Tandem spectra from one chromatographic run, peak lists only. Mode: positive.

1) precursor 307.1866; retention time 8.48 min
80.9465   12
107.9616   18
123.1172   22
159.1127   11
219.1676   19
221.0582   11
247.2028   20
248.2134   15
265.1365   16
269.1820   13
285.1834   20
289.2297   13
293.0799   16
307.1887   100

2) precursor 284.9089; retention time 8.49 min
80.9429   70
109.1007   75
125.0949   71
135.1140   72
149.1331   76
165.1626   68
175.1087   74
181.0753   87
230.8626   67
234.0179   70
239.8842   68
243.8820   74
253.1820   100
280.9089   79

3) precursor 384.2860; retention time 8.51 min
120.0702   29
136.0723   52
157.0847   44
163.9642   31
251.1478   40
266.7968   31
269.8286   36
284.8079   28
308.2362   41
349.3323   40
350.3511   25
369.2420   15
382.4394   30
384.2848   100

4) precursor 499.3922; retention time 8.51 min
93.0729   60
157.0832   100
186.1127   66
240.1555   61
243.2153   87
243.8978   67
276.1383   75
296.1719   56
346.7953   62
378.9547   78
435.7400   56
456.2353   82
496.3109   59
499.3863   91

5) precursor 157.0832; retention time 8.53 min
130.0210   12
133.9723   10
157.0820   100

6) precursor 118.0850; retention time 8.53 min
117.1429   23
118.0884   100

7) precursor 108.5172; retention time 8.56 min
99.5114   100

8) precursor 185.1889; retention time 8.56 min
114.9539   51
115.9600   48
116.9684   48
119.9761   65
127.9750   44
128.9664   54
129.9708   43
132.9637   43
133.9720   38
141.9809   43
143.9589   100
143.9921   42
161.9665   47
168.0361   44

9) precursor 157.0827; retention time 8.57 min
83.0853   12
115.9644   19
133.9767   9
138.9722   10
157.0830   100

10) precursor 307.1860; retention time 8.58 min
90.9748   27
123.1148   40
149.1305   24
173.1358   35
247.2097   34
249.1505   29
249.2258   42
258.8646   27
262.9008   45
265.1880   32
283.1589   39
287.2010   37
304.2971   24
307.1880   100

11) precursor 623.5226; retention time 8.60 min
144.8978   13
145.1228   21
177.1295   18
190.9012   15
226.9642   16
229.2010   15
269.1491   22
283.2552   19
338.1014   15
370.3804   17
383.2812   16
491.1722   16
561.4614   18
623.5217   100

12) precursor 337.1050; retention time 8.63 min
168.0388   34
202.8708   19
241.0274   23
246.1968   25
250.1524   30
252.9080   23
270.0563   31
300.8008   23
307.0009   25
308.8987   29
309.9548   19
322.8759   21
335.1248   19
337.1057   100

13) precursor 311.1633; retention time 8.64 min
108.0608   19
135.0438   22
151.0108   21
161.0966   71
162.0985   25
263.8818   23
269.1885   55
270.1580   20
280.3493   25
287.2107   23
293.1921   19
295.2039   23
309.1245   19
311.1671   100

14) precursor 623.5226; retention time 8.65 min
102.1325   20
245.9290   19
257.2424   16
283.2628   17
284.2627   19
309.2906   23
328.8371   16
371.3186   21
381.2370   17
399.2224   27
416.9725   20
471.8265   19
567.5882   18
623.5165   100

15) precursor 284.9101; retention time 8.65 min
116.9772   49
157.0904   56
163.0995   42
175.1060   48
201.9208   39
206.9920   62
215.8895   41
230.8625   53
238.8783   100
243.8974   69
261.9000   75
279.9115   46
280.9088   51
283.1926   46

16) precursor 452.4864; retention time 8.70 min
114.0882   28
166.1245   30
179.8306   32
189.0201   29
209.0219   28
249.1474   26
256.2739   24
301.1440   27
302.1370   32
336.1012   32
364.2234   35
405.3508   28
413.2622   100
414.2649   37

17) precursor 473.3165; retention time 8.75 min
121.0982   25
173.0313   23
219.1751   22
223.1261   31
249.0651   39
250.0584   26
258.0146   33
278.9231   34
305.1289   98
361.1939   100
416.9846   24
417.2533   39
418.2570   23
473.3161   47

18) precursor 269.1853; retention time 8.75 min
85.1072   63
103.9265   37
109.9266   39
121.1026   60
145.9744   6
173.1281   36
182.8908   31
183.1167   44
196.9515   44
202.8173   54
228.1669   29
269.1841   100

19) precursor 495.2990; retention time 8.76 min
88.9798   38
129.9824   43
144.8477   42
157.0804   54
190.8999   36
247.2074   52
431.8141   38
433.7621   41
442.1954   39
449.3899   37
469.1229   41
492.4071   40
493.2457   39
495.2994   100

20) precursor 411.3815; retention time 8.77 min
109.0986   100
110.1018   44
115.1141   37
127.1131   45
173.1308   54
181.1234   48
254.1272   37
268.1067   37
268.9830   43
274.1461   38
371.1655   39
372.1927   34
390.8301   43
409.3354   37

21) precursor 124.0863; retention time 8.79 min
123.0752   4
123.0950   9
123.9634   7
124.0337   18
124.0608   11
124.0853   100
124.1361   3
124.1627   2

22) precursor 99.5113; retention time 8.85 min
90.5090   29
91.5028   22
97.0088   27
98.0041   18
99.5111   100

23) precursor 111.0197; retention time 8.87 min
88.0014   36
92.9442   18
97.0072   100
99.9523   21
100.0100   42
101.0345   18
102.0321   25
104.9402   10
106.0147   54
107.0052   29
109.0176   52
109.1007   7

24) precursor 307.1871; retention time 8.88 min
87.9774   12
114.0903   13
140.9030   9
162.9142   9
168.0338   10
175.0850   8
238.9059   9
249.1444   14
254.9295   11
274.1559   12
287.2011   9
289.2228   8
305.2725   8
307.1859   100

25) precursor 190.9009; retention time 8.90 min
104.0076   100
148.9413   71
150.0644   56
165.9632   64
169.9593   70
179.9747   56

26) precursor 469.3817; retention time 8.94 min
162.9040   5
185.1209   5
218.9232   5
226.2072   5
243.1372   6
249.1506   5
270.2424   16
271.2478   8
284.8158   6
303.8361   5
327.3210   5
329.2625   5
466.8389   5
469.3847   100

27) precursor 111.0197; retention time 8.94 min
83.9993   65
88.0027   100
97.0086   65
100.0142   73
101.0124   61
106.0140   72
109.0145   34
109.1110   11
111.0195   61

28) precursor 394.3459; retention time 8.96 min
158.9629   35
205.0287   16
205.1938   16
221.8804   15
243.0938   14
249.0125   15
272.9950   15
281.2219   17
313.2010   16
321.2706   20
322.2466   34
357.0127   16
376.7318   15
394.3487   100

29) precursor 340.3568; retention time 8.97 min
163.9028   7
190.8960   6
199.1422   6
204.2213   6
208.9186   8
222.9065   6
233.1458   6
259.9022   7
281.8893   8
322.3408   7
324.8728   6
327.1198   7
338.1053   11
340.3576   100

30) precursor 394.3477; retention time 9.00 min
90.9768   26
135.0004   16
169.1050   20
189.1595   19
191.1453   19
210.9088   15
226.9489   17
248.9937   19
273.1889   28
322.2454   16
323.2497   19
329.1327   15
369.9483   18
394.3468   100

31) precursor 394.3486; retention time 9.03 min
133.9859   18
151.0937   16
157.0878   15
158.9621   20
168.0337   21
172.1093   20
189.1294   22
195.1171   21
240.9042   16
250.1525   18
282.1996   17
368.2027   19
378.3812   26
394.3478   100

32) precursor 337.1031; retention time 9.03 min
133.0991   29
135.1090   37
139.1503   40
170.1588   59
184.9235   42
221.2206   33
226.9612   29
229.9902   35
259.8571   31
267.2542   29
295.1695   38
310.9464   42
321.3134   34
337.1058   100

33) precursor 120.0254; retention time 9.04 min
88.5078   40
90.5033   38
99.5096   36
100.5096   19
108.5185   100
109.5143   44
111.0257   44

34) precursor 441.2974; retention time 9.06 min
91.1285   15
109.1027   21
139.0753   14
181.9455   13
189.1594   17
190.8997   14
225.1230   24
233.8959   17
237.8989   20
256.9075   14
272.8110   22
351.3556   14
399.7624   14
441.3022   100

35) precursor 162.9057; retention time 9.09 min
117.9597   65
131.0156   44
162.9053   100

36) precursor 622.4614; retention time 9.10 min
109.1000   49
186.8887   55
230.0084   47
235.1717   54
259.1173   46
284.8055   58
333.8889   58
358.9951   69
430.8518   53
554.7548   59
580.6156   55
620.4152   52
620.7040   62
622.4625   100

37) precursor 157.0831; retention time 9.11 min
83.0853   10
90.9762   17
115.9648   9
118.9832   11
130.9497   10
135.0097   9
138.1508   3
140.0359   9
157.0840   100

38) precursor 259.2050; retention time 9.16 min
90.9761   41
119.0808   19
147.0801   15
161.0948   25
162.0981   19
175.1122   45
189.1304   34
191.1360   18
203.1486   14
213.1551   15
215.1801   18
235.9161   27
244.1674   16
259.2027   100

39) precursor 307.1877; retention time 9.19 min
90.9749   19
168.0398   21
173.1359   24
183.1113   21
216.9071   17
249.1312   15
260.8773   16
262.8848   14
264.8353   15
267.1582   19
270.9591   16
271.9221   20
286.1610   23
307.1871   100

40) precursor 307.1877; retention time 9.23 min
80.9465   31
90.9769   29
91.9790   37
168.0392   33
218.8618   41
220.0398   31
220.8988   18
230.8598   20
233.0731   19
240.9015   26
249.1478   35
263.8885   33
278.9002   31
307.1856   100

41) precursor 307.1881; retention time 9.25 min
90.9750   48
151.0060   21
168.0392   27
178.9735   19
207.0294   24
218.8765   18
229.1996   30
233.0094   21
247.2030   15
262.8626   34
265.8882   19
265.9725   23
285.8991   17
307.1921   100

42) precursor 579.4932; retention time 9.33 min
83.0871   13
188.9080   11
191.8954   13
216.9275   11
227.1949   10
239.9086   11
306.9001   17
307.1858   10
355.9580   10
413.2580   10
440.7331   11
511.8017   10
514.6075   10
579.4893   100

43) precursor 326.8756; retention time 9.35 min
121.1047   36
158.9603   66
176.9760   36
190.9014   41
195.8703   39
222.8557   38
235.8885   36
238.8841   43
245.8794   36
252.8354   41
253.9145   43
261.8905   100
279.9098   45
283.1989   41

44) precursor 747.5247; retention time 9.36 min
106.9537   25
117.0884   18
187.1414   27
283.2591   51
284.2604   30
361.2358   25
372.8790   18
385.2591   20
510.7090   19
743.0648   18
745.0464   20
745.5372   60
745.5437   35
747.5155   100

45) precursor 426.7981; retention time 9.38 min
90.9761   100
127.1510   39
184.8869   33
220.8688   28
227.1169   28
270.9884   28
273.2085   30
285.8212   32
302.8180   25
324.3244   23
344.8129   26
355.2268   25
384.7615   36
425.2813   66

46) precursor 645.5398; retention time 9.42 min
90.9750   22
109.0987   22
138.0085   17
157.0855   21
191.9232   19
259.8766   22
271.8338   19
285.2875   17
299.0593   23
410.7606   21
509.3586   17
577.5688   19
643.4811   32
645.5438   100

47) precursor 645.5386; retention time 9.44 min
133.0855   32
157.0804   31
168.0339   45
175.0324   36
189.9589   37
311.9254   31
325.1093   32
378.8496   31
441.7314   36
452.3701   40
464.7239   32
561.3912   32
606.5468   30
645.5435   100

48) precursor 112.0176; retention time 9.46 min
97.0108   45
98.0089   100
100.0129   51
100.9585   13
101.0165   7
109.0218   56
109.9620   20
110.0288   14

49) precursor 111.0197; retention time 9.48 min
79.0033   59
88.0073   44
88.9985   17
91.8912   39
92.9558   45
97.0081   50
98.0047   57
99.9086   51
100.0129   82
107.0135   60
109.0163   100
111.0183   53

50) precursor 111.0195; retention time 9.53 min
97.0093   76
98.0081   41
99.9881   9
100.0160   43
100.9406   45
101.0115   100
101.9920   12

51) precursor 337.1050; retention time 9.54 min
81.0699   48
82.9441   51
111.1368   45
151.1134   42
168.0494   40
190.8971   44
207.1265   73
224.0536   40
224.9055   54
248.9782   47
271.2113   45
289.0268   43
312.8039   50
337.1020   100

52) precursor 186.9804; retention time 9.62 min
80.9520   44
116.9517   91
117.9601   100
118.9489   47
118.9647   44
128.9648   67
131.0843   38
142.9877   28
163.9745   47
181.9703   25
182.9800   37
183.9764   30

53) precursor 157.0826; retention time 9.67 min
81.0072   1
86.0874   9
90.9739   17
114.9518   5
115.9643   6
137.0383   11
157.0822   100

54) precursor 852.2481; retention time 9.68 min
218.9171   32
221.1080   32
239.0986   40
268.8162   34
299.0689   25
313.2922   29
347.7982   25
357.0612   31
401.3058   30
632.4428   29
682.7875   25
847.7141   29
850.2629   36
852.2465   100

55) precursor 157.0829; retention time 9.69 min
90.9764   12
115.9625   10
157.0837   100

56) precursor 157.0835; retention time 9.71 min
90.9754   18
124.9995   10
125.9281   2
126.9967   10
133.9725   8
139.9468   2
157.0838   100

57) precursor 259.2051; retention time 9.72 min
84.9790   14
90.9752   72
125.9125   29
155.0640   36
161.0960   54
167.0743   33
175.1083   100
176.1101   27
189.1323   24
235.8984   49
242.8867   33
249.2830   14
256.9687   48

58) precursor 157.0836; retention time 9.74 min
80.9446   8
90.9762   32
98.0612   7
102.0863   5
108.9906   7
125.9791   6
133.9745   7
139.0754   7
157.0825   100

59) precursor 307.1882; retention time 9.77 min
80.9483   47
138.9068   50
191.0319   45
207.1696   45
219.2442   32
244.8828   28
249.1258   43
272.2011   56
305.1270   22
305.1617   72
307.1910   100

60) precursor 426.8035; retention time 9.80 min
87.9813   53
90.9757   100
123.9570   51
125.0284   40
157.1080   54
184.8806   40
185.0158   58
190.9029   54
257.2491   50
259.8801   46
310.8434   45
381.7695   42
388.7738   44
425.2967   49

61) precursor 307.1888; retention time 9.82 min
90.9780   100
137.0899   32
138.9045   60
140.0714   37
158.9624   36
168.0327   32
182.8937   28
207.1181   30
227.1893   14
240.9139   51
269.1985   16
296.9214   25
305.1687   27
305.2868   30

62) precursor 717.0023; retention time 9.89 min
111.0759   26
216.9216   24
252.8765   27
283.2638   79
285.2725   27
308.8045   27
377.2219   29
414.2647   27
460.2855   24
597.4151   35
681.4744   57
714.0238   82
714.5242   71
716.9988   100

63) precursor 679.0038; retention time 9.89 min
200.9500   31
205.0514   24
233.1850   33
283.2649   100
284.2658   36
286.8540   25
312.2939   28
377.2257   38
389.7888   24
501.3358   27
554.3753   28
677.0308   25
677.1633   31
679.0018   82

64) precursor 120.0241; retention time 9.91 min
111.0212   58
114.9793   100

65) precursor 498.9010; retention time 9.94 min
90.9749   39
158.9627   56
158.9848   22
173.1595   32
184.8858   24
226.9531   100
226.9818   22
227.9508   30
228.9484   25
245.8449   22
252.8736   24
362.9245   61
430.9510   22
438.8239   23

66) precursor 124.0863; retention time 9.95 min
107.0587   1
124.0865   100

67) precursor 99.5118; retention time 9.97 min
78.9974   9
79.0173   24
87.0056   13
88.0034   94
88.0227   80
89.0000   16
90.0015   9
92.0065   10
93.0054   9
96.0074   26
97.0089   100
97.0268   21
98.0071   23

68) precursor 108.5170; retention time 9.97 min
77.9956   12
86.0059   21
87.0020   39
89.0040   21
89.9499   7
90.9471   11
95.0256   11
96.0081   39
98.0117   100
99.9959   7
100.0138   6
100.9145   9
103.0062   6
107.0153   11

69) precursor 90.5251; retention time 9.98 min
77.9991   6
78.8830   6
78.9713   7
78.9978   6
79.0160   17
86.9398   7
87.0010   13
88.0219   100
88.9740   4
89.0015   15
89.0246   6

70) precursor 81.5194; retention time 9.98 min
79.0186   100
79.0615   7
79.0844   18
79.9300   13

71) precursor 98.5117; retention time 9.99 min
76.9981   9
77.9979   36
79.0163   17
82.9961   12
86.0038   8
86.9066   8
87.0028   100
87.0289   8
88.0035   19
88.0225   27
95.0102   8
96.0081   99
96.8674   9
97.0083   52

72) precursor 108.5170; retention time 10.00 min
77.9977   8
82.0124   9
83.9993   8
87.0031   100
88.0240   7
89.0041   7
89.9393   8
90.9452   29
95.0121   9
96.0091   23
98.0125   49
99.0102   9
101.9096   7
105.0380   8

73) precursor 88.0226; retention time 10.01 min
76.9092   15
77.0016   43
77.0993   33
77.9957   27
78.9414   19
78.9961   35
79.9959   36
86.0063   100
88.0203   35

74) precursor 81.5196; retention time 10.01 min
79.0187   100

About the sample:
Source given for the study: Homo sapiens
Instrument: maXis
Study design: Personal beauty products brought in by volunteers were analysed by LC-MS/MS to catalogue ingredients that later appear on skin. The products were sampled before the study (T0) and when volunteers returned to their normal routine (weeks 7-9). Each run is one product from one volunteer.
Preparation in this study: Products extracted in 50:50 ethanol/water, dried, resuspended with internal standards (fluconazole, amitriptyline); UPLC C18 column, maXis Q-TOF, positive ESI, data-dependent MS/MS, m/z 80-2000.
Material: personal beauty product
Method: UPLC-Q-TOF maXis positive mode
Project: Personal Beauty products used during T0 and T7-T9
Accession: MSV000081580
